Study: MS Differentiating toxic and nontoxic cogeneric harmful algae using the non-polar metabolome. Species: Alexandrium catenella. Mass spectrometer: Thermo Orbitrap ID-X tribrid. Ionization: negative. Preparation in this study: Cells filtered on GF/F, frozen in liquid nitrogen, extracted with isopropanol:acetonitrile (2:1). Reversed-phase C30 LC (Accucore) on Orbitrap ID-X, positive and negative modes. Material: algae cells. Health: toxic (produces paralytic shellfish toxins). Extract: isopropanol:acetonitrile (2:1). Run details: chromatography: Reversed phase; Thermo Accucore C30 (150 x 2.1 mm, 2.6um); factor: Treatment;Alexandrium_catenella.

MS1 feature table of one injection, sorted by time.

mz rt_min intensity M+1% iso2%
242.987 11.73 1.0e5 - -
268.986 11.73 9.3e4 - -
173.435 11.73 9.1e4 - -
1132.798 11.74 2.2e5 - -
1200.786 11.74 1.9e5 - -
894.841 11.74 1.8e5 24 -
355.019 11.74 1.6e5 - -
1268.773 11.74 1.5e5 - -
1336.759 11.74 1.3e5 - -
323.013 11.74 1.2e5 - -
787.846 11.74 1.2e5 45 -
793.362 11.74 1.1e5 - -
685.864 11.74 1.1e5 - -
923.821 11.74 9.8e4 - -
725.374 11.74 9.8e4 - -
604.871 11.74 9.7e4 - -
691.380 11.74 9.6e4 - -
895.343 11.74 8.9e4 - -
808.834 11.74 8.7e4 - -
1127.784 11.74 8.7e4 - -
1064.810 11.75 3.3e5 - -
962.829 11.75 1.8e5 - -
1098.804 11.75 1.4e5 - -
1030.817 11.75 1.4e5 - -
1166.792 11.75 1.0e5 - -
194.989 11.75 9.7e4 - -
1229.765 11.75 8.9e4 - -
690.879 11.76 2.9e5 - -
180.973 11.76 2.9e5 - -
758.866 11.76 2.9e5 - -
672.859 11.76 1.1e5 - -
1234.779 11.76 9.6e4 - -
233.005 11.76 8.9e4 - -
387.026 11.77 1.0e5 - -
226.995 11.78 1.0e5 - -
866.804 11.82 1.1e5 - -
594.854 11.83 1.2e5 - -
662.841 11.83 1.0e5 - -
730.829 11.83 9.0e4 - -
798.817 11.83 8.9e4 - -
526.868 11.84 1.2e5 - -
390.892 11.84 1.2e5 - -
322.904 11.84 1.0e5 - -
458.880 11.84 1.0e5 - -
844.595 11.87 1.7e5 56 -
811.464 11.87 9.6e4 47 -
